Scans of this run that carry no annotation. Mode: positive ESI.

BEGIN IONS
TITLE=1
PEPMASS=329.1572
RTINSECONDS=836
90.9760 23
126.9679 9
131.9951 10
150.1037 9
181.0481 8
235.9027 20
241.9825 7
262.8817 9
263.2306 7
263.8885 18
264.8908 15
281.9066 9
283.1548 14
283.8986 7
284.8243 10
284.8938 7
286.3108 8
329.1542 100
END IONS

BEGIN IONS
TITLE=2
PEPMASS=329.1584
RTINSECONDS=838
101.0735 12
162.9046 10
188.8718 6
230.8901 13
232.8554 12
238.8784 7
240.8740 11
264.8948 8
281.9089 18
284.8156 8
285.8268 15
286.9056 9
289.2160 7
305.9625 8
326.9555 7
327.2288 10
327.3396 8
329.1580 100
END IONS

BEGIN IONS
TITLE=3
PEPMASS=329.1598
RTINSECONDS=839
115.9626 100
129.0888 32
138.0667 35
159.9702 44
230.8979 86
262.8922 34
263.8403 31
263.8811 49
280.9050 35
282.8992 32
285.9769 23
286.3093 25
286.8489 31
288.0594 21
327.1706 27
327.2108 30
327.2635 28
327.3758 27
END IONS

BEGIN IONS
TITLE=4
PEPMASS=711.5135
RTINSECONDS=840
117.0940 5
321.8789 4
377.1413 6
639.4880 5
640.4882 6
641.4987 8
643.4462 7
643.5292 100
644.5347 28
645.5370 16
646.5341 9
686.8059 5
687.1450 9
687.4741 10
708.5079 7
709.5483 8
709.6157 10
709.8131 8
END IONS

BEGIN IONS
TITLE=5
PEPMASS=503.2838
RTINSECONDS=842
112.0169 5
133.9799 4
142.0755 4
164.8874 5
237.0496 4
256.2638 7
284.2991 5
293.1815 4
299.1375 4
337.0099 5
354.1990 4
399.1606 4
437.3650 4
437.9827 5
456.8318 5
457.2802 8
501.3410 9
503.2847 100
END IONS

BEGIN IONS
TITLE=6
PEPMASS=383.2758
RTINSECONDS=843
85.1014 17
117.9563 12
135.1204 11
137.1098 9
158.9139 9
199.0076 12
210.2003 10
216.9167 14
263.2282 11
267.0900 10
267.2630 9
268.2784 15
294.9854 11
338.3405 12
381.2012 16
381.2559 10
381.2979 11
383.2747 100
END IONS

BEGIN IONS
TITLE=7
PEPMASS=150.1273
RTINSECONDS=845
80.9505 9
91.0545 7
111.0687 10
135.1096 13
150.1262 100
END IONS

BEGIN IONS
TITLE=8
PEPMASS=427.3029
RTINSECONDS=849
90.9736 12
158.9638 6
184.8852 6
190.9059 7
195.0605 6
252.8811 10
262.9436 13
294.3245 10
355.3182 10
357.2990 10
385.2493 12
386.9967 6
408.3487 7
425.1245 6
425.2089 26
425.2766 8
425.3564 6
427.3054 100
END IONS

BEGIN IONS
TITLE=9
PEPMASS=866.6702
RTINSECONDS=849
116.9690 1
242.2840 1
347.8011 1
502.3300 3
503.3477 1
530.2775 1
611.4536 1
639.4702 1
643.5280 2
686.5958 1
785.5306 2
810.4858 1
818.5746 1
824.9790 1
834.6047 1
863.5718 2
864.5816 1
866.6695 100
END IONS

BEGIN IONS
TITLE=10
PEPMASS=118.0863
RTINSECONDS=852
116.9671 5
117.9603 5
117.9825 13
118.0879 100
118.1236 5
END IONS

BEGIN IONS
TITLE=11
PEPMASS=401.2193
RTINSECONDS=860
159.9822 13
175.1087 16
188.9096 10
190.9024 12
233.0537 12
248.0733 13
270.9851 11
291.0750 16
299.0032 11
352.6786 100
353.6778 20
354.1741 13
389.6797 11
389.7197 51
390.2197 12
390.7104 12
399.2410 33
399.2636 44
END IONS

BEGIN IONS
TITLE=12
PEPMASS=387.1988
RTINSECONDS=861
80.9482 16
150.9338 5
165.9480 8
216.8906 6
216.9202 8
218.9214 6
220.0156 7
220.0425 6
271.1100 5
276.9323 6
283.0173 8
318.1374 4
341.1736 6
341.1973 13
352.6882 6
385.1048 6
385.2547 26
387.2022 100
END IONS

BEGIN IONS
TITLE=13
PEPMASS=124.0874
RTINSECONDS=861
83.0578 3
124.0872 100
END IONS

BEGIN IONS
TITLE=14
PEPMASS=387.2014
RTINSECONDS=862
90.9803 10
138.9023 5
184.8902 5
216.9383 9
232.9651 6
311.2067 4
320.9525 6
329.1620 6
341.1926 9
343.0272 4
359.1977 6
361.0138 6
364.0206 8
385.1664 7
385.2054 6
385.2531 51
385.2965 19
387.1985 100
END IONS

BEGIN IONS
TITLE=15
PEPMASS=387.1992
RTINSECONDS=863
80.9476 17
90.9769 18
107.9658 3
156.9929 4
185.1391 4
190.9683 5
216.9003 5
216.9231 9
218.9208 3
221.1433 5
242.9008 6
252.9676 3
318.9897 4
341.1904 8
343.6827 4
385.1762 6
385.2563 39
387.1985 100
END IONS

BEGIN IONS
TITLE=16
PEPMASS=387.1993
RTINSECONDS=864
80.9480 10
82.9284 6
82.9447 5
121.0555 4
135.0095 11
160.0360 5
216.9103 7
218.9207 7
231.0496 5
261.8835 5
283.1488 5
290.9652 4
338.9045 6
341.1933 13
342.1950 5
362.8644 6
385.2560 23
387.1982 100
END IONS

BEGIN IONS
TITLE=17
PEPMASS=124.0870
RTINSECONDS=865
83.0592 1
124.0869 100
END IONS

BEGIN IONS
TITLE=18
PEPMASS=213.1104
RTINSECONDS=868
130.0876 36
131.0888 15
139.0918 8
170.1957 14
206.9499 10
213.1116 100
END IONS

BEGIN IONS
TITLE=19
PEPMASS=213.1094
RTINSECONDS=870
100.0770 5
130.0860 48
141.9742 5
144.9264 7
153.1298 8
170.1916 8
213.1126 100
END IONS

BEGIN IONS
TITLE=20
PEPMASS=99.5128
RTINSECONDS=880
74.9403 8
87.9880 7
88.0043 49
89.0022 17
92.9461 6
97.0104 100
98.0072 15
END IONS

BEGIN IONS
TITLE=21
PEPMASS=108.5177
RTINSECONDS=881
77.0016 9
77.9989 7
85.9445 6
87.0054 16
88.0077 11
93.9991 8
96.0070 15
97.0100 44
98.0140 100
100.0153 13
106.0150 15
107.0169 37
END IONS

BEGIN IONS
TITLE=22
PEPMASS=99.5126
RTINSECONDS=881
74.9365 2
78.0035 4
79.0000 6
83.9968 3
87.0010 2
88.0042 34
89.0003 2
90.0026 3
96.0108 3
97.0091 100
97.0670 3
98.0053 14
END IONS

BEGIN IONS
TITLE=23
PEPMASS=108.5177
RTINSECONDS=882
77.9996 6
86.0052 23
87.0049 100
88.0023 8
89.0072 6
90.9467 3
93.0313 5
95.0121 5
96.0095 89
96.9846 3
97.0119 38
98.0145 99
98.9636 3
99.0148 4
105.0128 18
106.0170 16
106.9972 5
107.0160 7
END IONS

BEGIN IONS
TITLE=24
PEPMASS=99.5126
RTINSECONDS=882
78.0001 3
78.9979 6
87.0037 17
88.0049 16
90.0009 2
92.0041 2
92.9997 2
95.9084 2
96.0097 24
97.0094 100
97.8610 3
98.0066 6
END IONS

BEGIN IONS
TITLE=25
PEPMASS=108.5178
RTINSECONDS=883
77.9999 6
86.0059 15
87.0046 54
88.0026 2
88.9357 2
89.0006 3
94.0127 3
95.0136 7
96.0096 100
97.9472 5
98.0168 17
99.0134 3
100.0957 4
102.9938 3
104.0168 3
105.0153 12
106.0155 6
107.0150 4
END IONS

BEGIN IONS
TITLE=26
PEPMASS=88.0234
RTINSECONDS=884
77.0003 12
77.9897 16
86.0082 100
END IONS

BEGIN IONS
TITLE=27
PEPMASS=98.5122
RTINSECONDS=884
77.9977 9
86.0076 15
87.0047 95
87.0639 4
88.0058 11
88.0237 4
89.0106 4
90.9228 4
95.0147 4
96.0099 100
96.9899 4
97.0094 28
END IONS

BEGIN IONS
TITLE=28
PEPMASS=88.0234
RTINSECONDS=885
77.9999 84
86.0049 100
END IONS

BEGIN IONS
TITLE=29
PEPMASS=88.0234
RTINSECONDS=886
85.9892 21
86.0084 100
END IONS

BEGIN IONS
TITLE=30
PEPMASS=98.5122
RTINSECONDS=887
77.9987 6
79.0201 6
86.0061 3
87.0045 99
88.0062 6
90.0073 4
90.9456 6
92.9309 2
95.0108 5
96.0089 100
96.0301 2
96.0715 2
96.9854 2
END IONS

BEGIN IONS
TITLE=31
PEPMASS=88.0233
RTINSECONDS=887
77.9992 24
82.9968 11
86.0083 100
END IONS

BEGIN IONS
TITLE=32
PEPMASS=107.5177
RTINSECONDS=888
86.0048 82
87.0044 77
88.9537 28
93.0185 56
95.0103 100
95.0315 15
96.0048 21
97.0090 19
97.8721 14
97.9426 17
98.0168 26
100.9446 15
103.0156 16
104.0220 35
104.8838 15
END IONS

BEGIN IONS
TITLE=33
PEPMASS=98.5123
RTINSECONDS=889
77.9993 3
86.0060 8
86.9518 1
87.0047 100
87.0309 1
87.0854 1
88.9523 3
88.9990 1
90.9472 5
92.9470 1
95.0116 3
96.0093 93
96.0469 1
97.0100 4
END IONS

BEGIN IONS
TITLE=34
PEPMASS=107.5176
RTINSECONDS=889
77.0000 12
85.9411 10
86.0069 100
87.0043 44
87.9136 6
93.0216 26
95.0119 72
96.0126 34
97.0061 8
97.8763 9
99.0117 11
104.0362 14
105.0283 23
END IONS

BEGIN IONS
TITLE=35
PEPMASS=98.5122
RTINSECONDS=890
77.0021 1
77.9992 5
86.0065 4
87.0045 91
87.0921 1
88.0054 4
89.0006 1
90.9465 6
92.9218 1
95.0094 5
96.0095 100
97.0075 6
END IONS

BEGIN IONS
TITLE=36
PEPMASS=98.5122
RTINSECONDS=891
77.9986 3
86.0057 5
86.9504 1
87.0046 71
87.1169 1
88.9517 2
90.9475 7
95.0103 5
95.9281 1
96.0096 100
97.0097 4
END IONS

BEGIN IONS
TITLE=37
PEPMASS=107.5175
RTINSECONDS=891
78.9339 14
86.0050 42
87.0039 35
88.9555 24
93.0213 37
94.0147 20
95.0125 100
95.0306 21
96.0069 17
96.0893 17
97.0086 14
97.9492 19
98.0154 29
103.9783 17
104.0175 20
105.0146 17
END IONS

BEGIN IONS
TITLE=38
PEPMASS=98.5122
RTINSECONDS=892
76.9997 2
77.9993 5
80.1008 2
83.0021 1
84.9535 1
86.0072 6
86.9090 1
87.0046 88
89.0123 2
90.0095 2
90.9468 11
95.0109 8
96.0096 100
97.0082 7
END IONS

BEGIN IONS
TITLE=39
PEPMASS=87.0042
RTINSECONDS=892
84.0144 36
87.0056 100
END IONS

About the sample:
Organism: Mus musculus
Mass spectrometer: maXis
Study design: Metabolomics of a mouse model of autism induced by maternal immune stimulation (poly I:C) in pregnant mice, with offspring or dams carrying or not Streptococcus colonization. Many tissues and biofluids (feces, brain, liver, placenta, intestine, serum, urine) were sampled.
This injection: treatment: saline, Streptococcus; material: small intestine
Dataset: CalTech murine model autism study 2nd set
